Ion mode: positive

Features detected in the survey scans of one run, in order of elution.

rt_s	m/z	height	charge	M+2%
944	589.549	3.6e1	-	-
944	716.686	2.6e1	-	-
944	470.461	2.4e1	-	-
944	643.585	2.2e1	-	-
945	575.533	4.2e1	-	-
945	500.506	2.2e1	-	-
945	507.453	2.0e1	-	-
945	186.148	1.5e1	-	-
945	114.011	1.4e1	-	-
945	496.479	6.0e1	-	-
945	570.564	4.9e1	-	-
945	100.008	4.1e1	-	-
945	561.518	3.4e1	-	-
945	684.629	3.2e1	-	-
945	530.451	3.0e1	-	-
945	478.426	2.1e1	-	-
945	718.688	2.0e1	-	-
945	619.423	1.7e1	-	-
945	306.885	1.5e1	-	-
945	778.685	1.1e1	-	-
946	624.629	5.7e1	-	-
946	600.530	4.4e1	-	-
946	639.653	3.4e1	-	-
946	265.965	1.5e1	-	-
946	586.534	5.5e1	-	-
946	698.650	2.8e1	-	-
946	115.963	2.8e1	-	-
946	141.955	2.5e1	-	-
946	521.489	2.5e1	-	-
946	699.637	1.9e1	-	-
947	553.549	5.7e1	-	-
947	664.660	5.4e1	-	-
947	563.530	5.3e1	-	-
947	652.655	5.2e1	-	-
947	513.514	2.7e1	-	-
947	659.624	2.5e1	-	-
947	514.540	2.4e1	-	-
947	495.456	2.2e1	-	-
947	526.531	6.2e1	-	-
947	628.577	5.0e1	-	-
